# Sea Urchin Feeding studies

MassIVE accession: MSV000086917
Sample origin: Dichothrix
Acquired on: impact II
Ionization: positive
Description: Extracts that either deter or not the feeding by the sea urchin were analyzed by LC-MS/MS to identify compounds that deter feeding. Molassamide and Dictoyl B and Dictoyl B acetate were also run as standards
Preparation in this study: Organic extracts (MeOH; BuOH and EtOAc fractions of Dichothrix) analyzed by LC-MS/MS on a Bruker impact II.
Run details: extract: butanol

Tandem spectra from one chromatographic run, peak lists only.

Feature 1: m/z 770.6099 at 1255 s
big peaks (over 30%): [770.612]
mid-size peaks (5 to 30%): [104.106, 160.096, 236.149, 260.149, 274.164, 332.170, 344.243, 456.368, 474.379, 514.373, 528.389, 752.604, 768.598]

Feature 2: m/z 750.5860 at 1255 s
big peaks (over 30%): [750.586]
mid-size peaks (5 to 30%): [236.149, 474.379, 734.593]
small peaks (up to 5%): [144.101]

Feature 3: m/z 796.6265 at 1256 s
big peaks (over 30%): [236.149, 500.395, 796.629]
mid-size peaks (5 to 30%): [144.101, 260.149, 482.384, 498.379, 514.374, 554.405, 610.468, 694.525, 762.624, 778.618, 794.612]

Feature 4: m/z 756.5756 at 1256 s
big peaks (over 30%): [754.617, 756.578]
mid-size peaks (5 to 30%): [116.069, 236.149, 380.317, 736.610]
small peaks (up to 5%): [439.392]

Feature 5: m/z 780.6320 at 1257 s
big peaks (over 30%): [762.622, 778.617, 780.632]
mid-size peaks (5 to 30%): [760.607]
small peaks (up to 5%): [100.112, 144.101, 236.148, 482.382, 500.394]

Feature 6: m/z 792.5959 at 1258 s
big peaks (over 30%): [104.106, 236.149, 500.395, 514.374, 584.416, 762.622, 778.618, 792.596]
mid-size peaks (5 to 30%): [184.073, 260.149, 482.385, 498.379, 554.404, 694.526]

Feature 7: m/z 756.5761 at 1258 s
big peaks (over 30%): [736.607, 754.616, 756.577]
mid-size peaks (5 to 30%): [116.071, 380.317]
small peaks (up to 5%): [100.111]

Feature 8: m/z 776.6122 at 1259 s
big peaks (over 30%): [380.316, 439.389, 567.437, 760.607, 776.610]
mid-size peaks (5 to 30%): [116.069, 184.073, 758.592, 762.624]

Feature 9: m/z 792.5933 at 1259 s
big peaks (over 30%): [104.106, 184.073, 236.149, 500.395, 514.374, 694.524, 762.622, 778.617, 792.596]
mid-size peaks (5 to 30%): [482.384, 498.378, 554.405, 584.416, 790.581]

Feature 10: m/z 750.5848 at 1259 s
big peaks (over 30%): [750.586]
mid-size peaks (5 to 30%): [104.108, 236.149, 734.590]

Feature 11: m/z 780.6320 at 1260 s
big peaks (over 30%): [762.624, 778.617, 780.632]
mid-size peaks (5 to 30%): [144.102, 498.379, 500.393, 760.609]
small peaks (up to 5%): [100.111, 236.149, 482.385, 514.376]

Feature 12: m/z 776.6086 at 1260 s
big peaks (over 30%): [567.437, 760.606, 776.607]
mid-size peaks (5 to 30%): [100.111, 116.070, 184.073, 380.316, 439.389, 474.378, 500.394, 758.590, 762.621]

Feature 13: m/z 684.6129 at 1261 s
big peaks (over 30%): [666.602, 684.611]
mid-size peaks (5 to 30%): [144.101, 682.597]

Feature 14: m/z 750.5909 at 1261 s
big peaks (over 30%): [750.587]
mid-size peaks (5 to 30%): [104.107, 734.589]

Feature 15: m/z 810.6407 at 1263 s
big peaks (over 30%): [808.613, 810.643]
mid-size peaks (5 to 30%): [104.106, 132.102, 160.096, 184.072, 274.165, 372.275, 568.421, 708.542, 792.637]
small peaks (up to 5%): [444.296, 610.470, 624.485]

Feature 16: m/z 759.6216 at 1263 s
big peaks (over 30%): [380.316, 757.592, 759.622]
mid-size peaks (5 to 30%): [116.070, 132.101, 184.074, 265.252, 439.390]

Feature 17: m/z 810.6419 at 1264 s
big peaks (over 30%): [808.611, 810.643]
mid-size peaks (5 to 30%): [104.106, 184.073, 568.421, 708.540]
small peaks (up to 5%): [274.164, 372.278, 792.635]

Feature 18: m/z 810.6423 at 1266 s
big peaks (over 30%): [708.541, 808.613, 810.643]
mid-size peaks (5 to 30%): [104.107, 132.101, 184.073, 568.423, 792.635]
small peaks (up to 5%): [274.166]

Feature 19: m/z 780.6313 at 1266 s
big peaks (over 30%): [498.379, 500.394, 762.623, 778.618, 780.633]
mid-size peaks (5 to 30%): [144.101, 236.149, 460.401, 480.369, 482.385]
small peaks (up to 5%): [162.112, 514.375, 760.609]

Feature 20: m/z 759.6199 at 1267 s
big peaks (over 30%): [380.316, 757.583, 759.622]
mid-size peaks (5 to 30%): [116.070, 144.101, 184.072]
small peaks (up to 5%): [70.064]

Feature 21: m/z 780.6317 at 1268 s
big peaks (over 30%): [236.149, 498.379, 500.395, 762.624, 780.634]
mid-size peaks (5 to 30%): [144.102, 480.369, 482.384, 778.618]
small peaks (up to 5%): [460.401, 514.375, 760.610]

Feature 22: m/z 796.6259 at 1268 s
big peaks (over 30%): [236.149, 500.394, 796.628]
mid-size peaks (5 to 30%): [430.281, 482.385, 498.379, 514.375, 554.406, 694.525, 762.624, 778.619, 794.615]
small peaks (up to 5%): [144.101, 184.073]

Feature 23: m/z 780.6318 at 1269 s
big peaks (over 30%): [236.149, 498.379, 500.394, 762.624, 780.633]
mid-size peaks (5 to 30%): [144.101, 480.368, 482.383, 778.618]
small peaks (up to 5%): [162.113, 514.372]

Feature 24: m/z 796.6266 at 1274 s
big peaks (over 30%): [236.149, 794.648, 796.629]
mid-size peaks (5 to 30%): [144.101, 184.073, 482.385, 498.379, 500.396, 514.373, 554.406, 694.523, 762.622, 776.637, 778.623]

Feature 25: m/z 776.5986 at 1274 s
big peaks (over 30%): [236.149, 498.379, 500.394, 514.374, 762.623]
mid-size peaks (5 to 30%): [104.106, 144.101, 184.073, 482.383, 496.362, 776.602]

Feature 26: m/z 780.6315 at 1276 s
big peaks (over 30%): [236.149, 498.379, 500.395, 514.374, 762.625, 778.619, 780.633]
mid-size peaks (5 to 30%): [144.101, 480.368, 482.384, 496.364, 501.398]
small peaks (up to 5%): [162.112]

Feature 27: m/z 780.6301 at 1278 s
big peaks (over 30%): [236.149, 498.379, 500.394, 514.374, 762.624, 778.618, 780.632]
mid-size peaks (5 to 30%): [144.101, 480.368, 482.384, 496.363]
small peaks (up to 5%): [162.112]

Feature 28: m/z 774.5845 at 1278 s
big peaks (over 30%): [104.106, 774.587]
mid-size peaks (5 to 30%): [132.101, 236.149, 482.383, 500.394, 514.374, 771.616]

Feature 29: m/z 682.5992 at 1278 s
big peaks (over 30%): [682.595]
mid-size peaks (5 to 30%): [70.065, 115.086, 144.102, 666.604]

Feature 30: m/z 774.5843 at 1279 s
big peaks (over 30%): [104.107, 774.586]
mid-size peaks (5 to 30%): [132.102, 236.149, 500.394, 514.375, 771.615]
small peaks (up to 5%): [144.101]
